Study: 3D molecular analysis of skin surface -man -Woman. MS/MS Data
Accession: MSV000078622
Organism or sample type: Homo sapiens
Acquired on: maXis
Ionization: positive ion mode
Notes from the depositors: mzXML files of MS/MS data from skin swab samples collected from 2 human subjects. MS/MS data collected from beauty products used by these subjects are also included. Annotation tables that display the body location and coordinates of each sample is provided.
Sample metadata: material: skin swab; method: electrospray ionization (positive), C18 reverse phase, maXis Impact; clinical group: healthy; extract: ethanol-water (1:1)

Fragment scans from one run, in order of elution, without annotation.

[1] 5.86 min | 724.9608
peaks <- data.frame(mz = c(225.1258, 243.0503, 261.1883, 264.9357, 295.2051, 303.9469, 312.9853, 333.1644, 348.1645, 437.3174, 442.2797, 453.9615, 483.2567, 556.2906, 561.1357, 563.3158, 615.1616, 630.9579, 656.4292, 660.2180, 660.8624, 661.3588, 665.2386, 666.7126, 667.1443, 679.0399, 689.3937, 694.5030, 707.4222, 715.7515, 721.4276, 722.4382, 722.9304, 723.2729, 723.3604, 723.4038),
  intensity = c(57, 58, 57, 68, 62, 60, 52, 71, 51, 54, 51, 78, 58, 62, 55, 75, 63, 52, 58, 57, 63, 69, 58, 74, 66, 57, 57, 75, 58, 51, 95, 52, 100, 52, 83, 57))

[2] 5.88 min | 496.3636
peaks <- data.frame(mz = c(184.0712, 195.0931, 205.0941, 224.0881, 271.0901, 276.9406, 298.1841, 307.1510, 339.9626, 349.0045, 359.0091, 360.1979, 365.2692, 367.1276, 372.8849, 400.2225, 401.2424, 421.3113, 428.1400, 437.6633, 445.3028, 459.3713, 462.3191, 476.2784, 479.3059, 488.3584, 493.2699, 493.3318, 494.1587, 494.3047),
  intensity = c(100, 13, 22, 20, 26, 30, 11, 30, 23, 31, 30, 31, 26, 35, 27, 38, 12, 22, 29, 28, 35, 23, 16, 50, 26, 22, 21, 28, 11, 36))

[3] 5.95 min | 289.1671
peaks <- data.frame(mz = c(161.0551, 162.0593, 172.1215, 191.9675, 219.2527, 220.9296, 227.9536, 233.0901, 235.0783, 242.8799, 245.1991, 263.1960, 273.2152, 273.2405),
  intensity = c(77, 60, 74, 89, 72, 54, 79, 70, 67, 74, 86, 74, 77, 100))

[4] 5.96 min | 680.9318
peaks <- data.frame(mz = c(135.0036, 191.1770, 227.1981, 242.0525, 247.2038, 288.9271, 298.1601, 318.2676, 328.8055, 333.1647, 353.1546, 353.1920, 375.1981, 401.1945, 410.2658, 415.3240, 437.1513, 512.9633, 522.2675, 526.9533, 533.3040, 537.3422, 557.2866, 564.8902, 580.8369, 592.3564, 593.6649, 620.8267, 620.9457, 628.9155, 644.3558, 669.7741, 676.1395, 677.8949, 678.4123, 679.3815),
  intensity = c(89, 65, 74, 67, 89, 78, 89, 80, 70, 76, 63, 100, 81, 85, 83, 67, 69, 61, 98, 70, 85, 70, 81, 72, 61, 89, 72, 59, 72, 63, 94, 80, 59, 81, 89, 59))

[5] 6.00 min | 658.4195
peaks <- data.frame(mz = c(143.1082, 163.1555, 223.1208, 229.1177, 235.8079, 285.9309, 298.2252, 306.2098, 339.2363, 350.2098, 355.1431, 357.1539, 362.2969, 363.1573, 394.7865, 397.0119, 453.2749, 471.3181, 477.3210, 513.9415, 527.6522, 532.1600, 533.1612, 545.3382, 547.2313, 601.1212, 637.3979, 638.3710, 639.4042, 650.3504, 654.3456, 655.2622, 655.4117, 656.2151, 656.3646, 656.4140),
  intensity = c(49, 67, 59, 55, 64, 100, 48, 75, 45, 53, 49, 53, 44, 68, 47, 63, 77, 52, 45, 44, 57, 47, 49, 52, 60, 48, 45, 65, 45, 53, 61, 67, 55, 44, 64, 48))

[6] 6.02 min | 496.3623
peaks <- data.frame(mz = c(104.1050, 116.8658, 124.9991, 166.0663, 173.0863, 177.1073, 184.0730, 195.1293, 219.1790, 250.9476, 305.8724, 323.1824, 355.1434, 357.1564, 359.1487, 365.1399, 387.3920, 389.1841, 404.0898, 411.1693, 412.1141, 413.1773, 415.2430, 429.1537, 432.7437, 436.0495, 436.1160, 437.1639, 438.1840, 446.8917, 455.0056, 461.2757, 463.2311, 475.9224, 478.3207, 478.3828),
  intensity = c(96, 71, 80, 62, 84, 82, 68, 98, 73, 64, 57, 59, 61, 70, 71, 93, 75, 62, 77, 62, 73, 87, 79, 87, 82, 75, 59, 86, 80, 79, 80, 79, 82, 100, 61, 73))

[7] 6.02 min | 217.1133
peaks <- data.frame(mz = c(140.1102, 182.9952, 208.1320, 215.0066, 215.0445, 215.0854),
  intensity = c(63, 63, 100, 94, 41, 69))

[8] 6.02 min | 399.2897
peaks <- data.frame(mz = c(167.0705, 192.8813, 227.1221, 235.0905, 243.1622, 282.2816, 296.2950, 297.2950, 298.2873, 319.1274, 330.9743, 332.9468, 339.2072, 343.9039, 357.0511, 357.1525, 358.1575, 363.1955, 366.2969, 379.2450, 381.2629, 386.2686, 392.2051, 393.3528, 397.2462),
  intensity = c(23, 29, 31, 18, 23, 30, 100, 25, 25, 22, 31, 25, 7, 16, 9, 18, 18, 3, 8, 23, 16, 22, 6, 27, 16))

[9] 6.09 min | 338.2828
peaks <- data.frame(mz = c(158.0035, 165.9456, 198.9252, 203.1435, 238.0532, 246.9720, 293.1366, 316.1619, 318.1786, 335.2016),
  intensity = c(85, 100, 90, 48, 67, 63, 68, 77, 40, 38))

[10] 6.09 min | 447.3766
peaks <- data.frame(mz = c(116.9496, 120.9911, 188.0255, 197.2083, 218.8725, 237.1237, 250.9095, 262.8892, 264.9162, 264.9518, 270.9621, 289.8815, 314.9988, 328.1524, 344.2985, 345.2962, 364.1059, 367.1425, 376.9730, 382.9274, 383.1066, 384.7990, 388.1792, 389.3368, 389.3682, 408.1720, 408.2082, 410.2896, 422.1896, 423.0938, 427.3041, 428.3002, 442.7150, 444.2363, 445.3054, 445.3653),
  intensity = c(37, 43, 24, 31, 32, 37, 21, 26, 24, 22, 29, 19, 29, 36, 26, 48, 27, 31, 20, 31, 22, 24, 28, 20, 30, 26, 25, 28, 28, 25, 28, 43, 20, 24, 100, 25))

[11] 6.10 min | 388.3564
peaks <- data.frame(mz = c(132.0998, 189.1022, 269.2384, 275.1219, 279.1437, 283.2659, 284.2672, 312.2850, 327.2014, 329.2384, 339.9476, 341.1963, 347.1292, 350.0012, 359.0917, 367.1349, 379.2213, 386.1743, 386.3503),
  intensity = c(55, 41, 53, 31, 21, 100, 33, 27, 41, 37, 32, 25, 37, 14, 29, 28, 24, 25, 26))

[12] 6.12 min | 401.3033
peaks <- data.frame(mz = c(108.0875, 125.1636, 143.1152, 206.1097, 224.0371, 255.1957, 281.2589, 283.2564, 286.9411, 296.2928, 297.2909, 300.9392, 332.2277, 334.0111, 335.9051, 338.3276, 341.9759, 382.9896, 383.4610, 384.3851, 384.7051, 385.2127, 387.1877, 399.1780, 399.3152, 399.3585),
  intensity = c(44, 44, 68, 49, 11, 62, 32, 37, 37, 100, 51, 32, 36, 46, 29, 41, 26, 22, 18, 56, 9, 41, 36, 65, 42, 26))

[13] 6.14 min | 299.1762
peaks <- data.frame(mz = c(109.0995, 166.1662, 199.0263, 229.0393, 239.2337, 271.1161, 281.1656, 297.1847, 297.2773),
  intensity = c(100, 37, 100, 83, 67, 91, 54, 98, 80))

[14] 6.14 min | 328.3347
peaks <- data.frame(mz = c(95.0810, 120.9780, 121.0349, 127.0946, 130.0847, 133.0039, 147.8969, 156.9422, 166.1379, 170.9849, 239.0091, 243.1930, 267.2698, 269.1209, 280.3054, 282.2780, 285.2743, 286.2809, 295.1948, 304.0267, 307.2170, 310.3096, 310.7291, 311.0800, 311.3187, 311.7472, 325.1312),
  intensity = c(17, 25, 6, 19, 25, 31, 17, 8, 24, 21, 12, 25, 22, 24, 19, 23, 18, 24, 11, 12, 18, 100, 14, 4, 63, 5, 21))

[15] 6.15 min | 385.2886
peaks <- data.frame(mz = c(144.9423, 181.0591, 196.0865, 202.1775, 211.0272, 249.2164, 266.1290, 272.0573, 283.2563, 298.8234, 300.9290, 304.0059, 323.1355, 345.1595, 351.2496, 355.1805, 367.2913, 383.1183, 383.2090, 383.3248, 383.3715, 385.2871),
  intensity = c(18, 61, 67, 55, 48, 82, 73, 36, 70, 45, 41, 12, 83, 50, 76, 56, 52, 50, 68, 38, 70, 100))

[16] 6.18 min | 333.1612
peaks <- data.frame(mz = c(116.0968, 119.0878, 147.0439, 163.8324, 194.7790, 205.2166, 213.9660, 226.1752, 240.2723, 262.7248, 273.9218, 275.1748, 277.0332, 314.2295, 318.8713, 329.8239, 329.8925, 331.1552, 331.1987),
  intensity = c(56, 88, 92, 44, 32, 56, 59, 46, 63, 85, 73, 32, 70, 73, 78, 42, 100, 53, 75))

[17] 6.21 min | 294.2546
peaks <- data.frame(mz = c(89.0593, 98.0929, 102.0925, 127.1059, 135.8535, 139.1179, 160.1328, 161.1400, 162.1277, 162.8303, 179.1457, 185.1334, 195.0653, 237.2189, 277.2157, 291.1470, 292.7383),
  intensity = c(27, 25, 25, 36, 25, 23, 100, 30, 12, 27, 24, 25, 24, 25, 29, 20, 15))

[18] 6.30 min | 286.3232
peaks <- data.frame(mz = c(75.0598, 125.0947, 147.0488, 147.1163, 194.0022, 247.0974, 259.1694, 270.0916, 278.3133),
  intensity = c(76, 93, 59, 83, 62, 50, 100, 74, 57))

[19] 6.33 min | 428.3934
peaks <- data.frame(mz = c(87.0742, 108.0876, 109.1038, 129.0156, 137.1019, 159.0686, 185.9521, 191.1824, 220.0283, 233.2085, 241.1517, 242.9791, 244.9186, 261.8514, 284.9358, 297.1506, 302.3117, 303.8534, 309.2768, 310.1437, 310.2842, 312.2290, 321.0963, 322.3099, 326.1873, 329.2206, 346.4290, 350.1541, 366.1406, 375.1517, 385.0686, 391.7006, 398.4090, 400.2344, 418.4689, 423.4544),
  intensity = c(19, 21, 22, 15, 18, 18, 17, 16, 16, 25, 16, 15, 22, 15, 15, 25, 32, 14, 100, 18, 66, 21, 28, 20, 22, 15, 20, 16, 17, 21, 14, 24, 15, 22, 13, 24))

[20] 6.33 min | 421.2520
peaks <- data.frame(mz = c(161.8263, 171.1516, 180.0939, 195.0875, 209.1690, 221.1159, 235.9425, 244.1344, 253.1338, 260.0544, 278.7451, 286.3181, 295.1881, 318.9815, 321.1320, 334.0297, 339.1961, 340.1167, 340.3553, 341.2632, 342.2664, 343.2951, 343.8784, 361.1653, 361.1956, 365.1341, 373.2077, 403.0461, 418.2613, 419.1613, 419.2638),
  intensity = c(11, 17, 11, 6, 15, 14, 5, 6, 14, 13, 11, 13, 13, 19, 10, 12, 8, 18, 13, 100, 19, 11, 8, 11, 14, 15, 17, 8, 11, 13, 11))

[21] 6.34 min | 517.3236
peaks <- data.frame(mz = c(157.1268, 173.0826, 197.0995, 227.1970, 244.1220, 245.1398, 357.2314, 367.1428, 414.1526, 427.0987, 450.7956, 451.7553, 454.1610, 469.1175, 469.3287, 473.1736, 479.7198, 481.0109, 482.3518, 483.3619, 497.1093, 502.3097, 506.3096, 507.3041, 514.8103, 514.8270, 515.3356, 515.3514),
  intensity = c(54, 63, 46, 100, 61, 57, 46, 56, 60, 56, 79, 74, 60, 51, 49, 46, 53, 60, 57, 47, 51, 73, 60, 63, 66, 77, 80, 60))

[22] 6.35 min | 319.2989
peaks <- data.frame(mz = c(126.0983, 127.1463, 133.0898, 151.0795, 151.0967, 160.1346, 275.1551, 306.0951, 317.1183, 317.2053),
  intensity = c(30, 32, 42, 31, 100, 41, 38, 23, 26, 28))

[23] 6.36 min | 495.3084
peaks <- data.frame(mz = c(125.0925, 147.1188, 155.0682, 225.1588, 227.1910, 233.0657, 271.0114, 311.1469, 325.2319, 329.1822, 354.3186, 360.3187, 365.1474, 373.1920, 373.3423, 374.2079, 375.2018, 406.2447, 410.1730, 413.2783, 421.2031, 427.8970, 436.1989, 437.1872, 438.1862, 439.1841, 440.7244, 450.8590, 453.1607, 454.1568, 455.1625, 455.1965, 493.2609, 493.3130, 493.3302, 493.7997),
  intensity = c(54, 61, 63, 61, 49, 44, 58, 62, 57, 53, 43, 40, 47, 42, 56, 100, 51, 48, 54, 59, 47, 51, 51, 44, 51, 49, 66, 42, 46, 91, 59, 52, 54, 49, 72, 62))

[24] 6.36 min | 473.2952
peaks <- data.frame(mz = c(141.0682, 156.9822, 192.1136, 206.1642, 214.9890, 217.1068, 227.1962, 228.2000, 230.8350, 245.2208, 262.0447, 283.1414, 285.1508, 290.7939, 299.9392, 301.0363, 318.9638, 340.0873, 380.1949, 399.3630, 407.8829, 413.2702, 414.2944, 439.3176, 452.9743, 455.3621, 467.7607, 470.0620, 470.2345, 470.7914, 471.2675, 471.3205, 471.4091),
  intensity = c(89, 85, 82, 49, 93, 78, 75, 67, 49, 65, 69, 69, 42, 75, 82, 65, 53, 53, 100, 91, 47, 47, 73, 75, 78, 71, 69, 40, 60, 85, 75, 100, 67))

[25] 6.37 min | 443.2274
peaks <- data.frame(mz = c(114.8395, 142.9426, 158.0237, 158.9707, 164.9807, 177.1311, 194.9124, 195.1264, 209.0805, 210.2360, 222.9693, 227.9986, 229.1328, 273.2931, 277.1161, 295.2292, 307.7022, 339.2474, 341.9395, 353.2294, 357.1525, 357.3293, 362.1228, 363.2431, 365.2615, 373.2192, 387.1529, 402.1677, 407.7382, 408.2326, 411.7505, 423.3315, 425.6933, 426.3546, 441.2217, 441.2719),
  intensity = c(35, 100, 40, 27, 31, 27, 36, 28, 35, 24, 29, 52, 41, 40, 25, 27, 21, 35, 31, 25, 27, 21, 38, 35, 27, 37, 44, 26, 31, 35, 34, 25, 26, 25, 28, 30))

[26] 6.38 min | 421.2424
peaks <- data.frame(mz = c(106.9465, 121.0941, 123.1216, 150.9108, 205.1055, 213.0965, 229.1359, 231.1193, 282.9104, 308.1388, 327.1548, 329.1484, 337.8925, 338.1157, 340.1130, 341.2666, 341.3134, 341.7224, 342.1530, 342.2192, 342.2639, 342.9633, 343.2642, 343.8837, 344.6755, 345.1930, 345.9439, 350.8881, 360.8213, 367.1389, 403.2699, 411.1530, 417.0209, 419.2403, 419.2794, 419.3854),
  intensity = c(6, 6, 8, 4, 7, 4, 3, 8, 4, 8, 8, 6, 5, 4, 3, 100, 4, 3, 8, 2, 14, 5, 6, 4, 8, 4, 6, 7, 7, 2, 5, 3, 5, 5, 6, 4))

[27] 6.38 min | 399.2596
peaks <- data.frame(mz = c(101.0576, 133.0848, 134.0894, 151.0963, 152.0988, 153.1018, 169.1967, 176.0706, 231.2827, 248.7424, 251.7141, 257.2570, 258.2571, 283.2690, 296.2867, 298.9956, 300.1874, 301.2745, 315.0061, 317.2104, 317.3841, 319.2821, 320.2828, 320.3212, 321.2818, 324.1024, 329.2459, 333.9497, 335.9091, 342.1677, 353.2705, 356.1715, 379.2913, 397.2579, 397.2897, 397.3288),
  intensity = c(12, 17, 10, 24, 11, 8, 8, 10, 5, 8, 10, 10, 6, 11, 20, 7, 7, 10, 7, 6, 6, 100, 10, 9, 9, 10, 8, 9, 8, 7, 7, 8, 7, 9, 8, 11))

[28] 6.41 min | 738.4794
peaks <- data.frame(mz = c(144.0787, 146.0898, 149.0244, 177.1166, 191.1190, 214.7788, 255.2308, 265.1591, 265.9537, 339.1518, 443.2013, 444.2027, 458.8804, 473.2208, 487.2420, 503.1705, 567.3376, 577.8712, 598.3088, 647.8454, 691.9092, 708.7353, 714.2506, 723.9258, 724.7131, 735.1005, 735.4224, 735.4749, 735.9479, 736.0721, 736.2449, 736.8984, 738.4711),
  intensity = c(61, 79, 54, 79, 67, 69, 56, 79, 77, 67, 59, 53, 63, 69, 59, 73, 57, 63, 64, 56, 66, 63, 100, 79, 60, 81, 66, 87, 77, 60, 54, 60, 69))

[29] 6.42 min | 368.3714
peaks <- data.frame(mz = c(109.1036, 110.9761, 123.1192, 126.1003, 131.0897, 177.1678, 184.1542, 238.9719, 279.2299, 280.1584, 292.2987, 297.0025, 311.7574, 322.3486, 324.2272, 327.1891, 327.2586, 327.2910, 328.1953, 329.2453, 334.3165, 337.7529, 345.2145, 348.2866, 350.3509, 351.3119, 351.3536, 352.2793, 353.9397, 366.1323, 366.1818),
  intensity = c(84, 75, 75, 78, 69, 65, 67, 100, 75, 73, 75, 67, 100, 57, 71, 67, 88, 25, 65, 41, 57, 33, 29, 90, 80, 41, 94, 59, 76, 51, 39))

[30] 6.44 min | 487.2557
peaks <- data.frame(mz = c(130.9963, 189.1294, 222.9719, 223.0878, 226.8667, 247.0218, 248.9711, 255.9686, 281.1219, 301.1358, 322.1628, 324.2236, 327.8637, 341.1445, 364.3257, 373.2339, 383.1613, 383.2074, 383.2737, 385.1187, 399.1395, 403.1653, 406.1517, 407.2715, 407.3330, 424.1829, 425.1917, 425.8280, 450.9554, 451.3189, 471.0626, 472.9736, 478.6821, 484.9418, 485.2892, 485.6783),
  intensity = c(47, 41, 61, 70, 89, 69, 57, 47, 54, 45, 43, 64, 41, 47, 41, 45, 78, 51, 76, 62, 46, 46, 43, 50, 45, 41, 66, 68, 57, 66, 43, 65, 69, 54, 100, 62))

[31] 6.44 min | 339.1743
peaks <- data.frame(mz = c(128.1106, 142.9394, 199.1917, 209.0456, 212.2545, 271.1420, 279.1201, 298.3657, 301.1388, 305.2490, 305.8786, 337.2301),
  intensity = c(24, 63, 42, 34, 32, 11, 12, 27, 100, 35, 36, 22))

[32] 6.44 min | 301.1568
peaks <- data.frame(mz = c(118.9985, 136.1224, 212.8376, 241.0252, 245.0833, 258.2444, 282.9132, 292.0674, 293.1737, 298.8953, 299.1258),
  intensity = c(44, 31, 33, 32, 38, 100, 46, 46, 56, 35, 44))

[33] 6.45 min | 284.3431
peaks <- data.frame(mz = c(104.9818, 114.9544, 123.0905, 135.0426, 142.1644, 163.0256, 176.0412, 184.0975, 185.1547, 187.1804, 189.7896, 210.2298, 224.8688, 224.9822, 227.9471, 237.1756, 239.1288, 245.1518, 266.1774),
  intensity = c(78, 67, 93, 67, 24, 45, 80, 100, 73, 85, 56, 25, 67, 67, 73, 64, 67, 71, 67))

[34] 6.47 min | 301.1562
peaks <- data.frame(mz = c(125.0945, 130.8323, 155.1472, 156.9445, 170.8467, 172.1080, 176.1045, 177.1757, 186.8674, 217.9957, 218.8899, 245.0698, 245.0798, 245.0903, 245.2141, 247.1876, 253.0668, 258.2470, 267.0385, 282.9433, 285.1715, 291.2381, 298.3519),
  intensity = c(80, 88, 22, 84, 86, 80, 22, 90, 75, 61, 65, 90, 61, 84, 69, 100, 90, 53, 84, 84, 61, 22, 73))

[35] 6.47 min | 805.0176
peaks <- data.frame(mz = c(98.0828, 245.1518, 251.9157, 315.1821, 326.7691, 339.1698, 383.2074, 384.2521, 402.2547, 424.4370, 428.9218, 501.0607, 515.1731, 525.2450, 531.2563, 534.2868, 546.0580, 573.3348, 604.9957, 628.8842, 633.2986, 651.6696, 712.4214, 738.0271, 747.4044, 748.2534, 757.3829, 757.7444, 762.8917, 778.0492, 785.5946, 789.2803, 792.9355, 802.4287, 802.9305, 803.2745),
  intensity = c(54, 53, 76, 51, 74, 54, 51, 69, 63, 82, 51, 54, 84, 53, 63, 60, 51, 51, 75, 66, 56, 90, 94, 63, 59, 57, 54, 63, 59, 54, 100, 62, 71, 74, 59, 62))

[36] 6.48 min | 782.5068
peaks <- data.frame(mz = c(335.9376, 336.6967, 351.2044, 371.1683, 452.3045, 478.6603, 487.2339, 499.3159, 531.2643, 587.3478, 597.4177, 609.3158, 626.7451, 628.3802, 629.4033, 635.1179, 636.0612, 644.2685, 667.2976, 703.4200, 712.0284, 716.4124, 733.2610, 743.8776, 744.5236, 750.6178, 759.1584, 767.5324, 773.3268, 773.4265, 777.3998, 778.7210, 779.4305, 779.4458, 779.9645, 780.4213),
  intensity = c(62, 92, 65, 57, 57, 77, 78, 54, 62, 55, 52, 54, 54, 54, 52, 92, 57, 57, 62, 65, 58, 78, 66, 54, 74, 100, 80, 54, 57, 75, 74, 78, 71, 54, 65, 71))

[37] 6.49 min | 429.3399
peaks <- data.frame(mz = c(95.0847, 107.0883, 115.0227, 167.0136, 186.0711, 196.9064, 201.8265, 219.1491, 227.1425, 227.2025, 231.0704, 234.1907, 245.0833, 292.1014, 304.1096, 309.2767, 310.3035, 311.2797, 318.0894, 324.3246, 325.3323, 326.3448, 336.0325, 339.1735, 341.9609, 359.0423, 369.1238, 373.1455, 409.3182, 411.1684, 415.2298, 423.0237, 426.3826, 427.2254, 427.2953, 427.3901),
  intensity = c(8, 7, 11, 11, 11, 10, 9, 8, 9, 9, 6, 9, 12, 9, 11, 18, 11, 7, 9, 100, 21, 12, 11, 9, 7, 7, 7, 7, 7, 6, 7, 6, 7, 7, 8, 32))

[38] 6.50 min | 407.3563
peaks <- data.frame(mz = c(119.0116, 211.0559, 239.1411, 265.0163, 284.2672, 285.6848, 326.8447, 339.1561, 341.0048, 350.1497, 350.8688, 365.1125, 369.2270, 377.9121, 389.2028, 405.2057),
  intensity = c(45, 36, 49, 28, 40, 30, 60, 100, 16, 46, 38, 50, 29, 37, 16, 30))

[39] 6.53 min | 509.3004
peaks <- data.frame(mz = c(133.9855, 155.0976, 179.9520, 226.9507, 227.1996, 231.0432, 253.0795, 255.2496, 256.1661, 288.9197, 303.1629, 335.6787, 337.2411, 339.2908, 352.9445, 392.2949, 396.7021, 400.9267, 415.2907, 420.2042, 428.0280, 429.3236, 430.3178, 431.3202, 443.0873, 447.2484, 452.9947, 460.9371, 487.1267, 488.8105, 491.2996, 494.3745, 506.4161, 507.3105, 507.3929, 507.7988),
  intensity = c(28, 28, 30, 25, 24, 23, 21, 25, 22, 24, 25, 20, 26, 34, 24, 25, 21, 23, 24, 36, 21, 81, 27, 24, 23, 25, 24, 23, 22, 23, 31, 31, 24, 100, 31, 38))

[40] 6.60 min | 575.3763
peaks <- data.frame(mz = c(119.0135, 127.1593, 133.0884, 142.9387, 161.1302, 177.1304, 199.1155, 205.0449, 207.7839, 246.2025, 253.1455, 283.1470, 287.1865, 291.2365, 327.1968, 371.1676, 399.9343, 419.2249, 429.1807, 464.9869, 471.3382, 485.1600, 485.3485, 487.8904, 495.3983, 496.3940, 497.3781, 499.1727, 524.2958, 526.8644, 556.1246, 564.2070, 566.7341, 573.3511, 573.4023, 573.8294),
  intensity = c(22, 32, 34, 25, 28, 30, 29, 22, 44, 26, 26, 23, 24, 34, 26, 30, 24, 26, 28, 25, 38, 34, 27, 28, 100, 24, 24, 30, 36, 23, 22, 22, 52, 24, 35, 28))
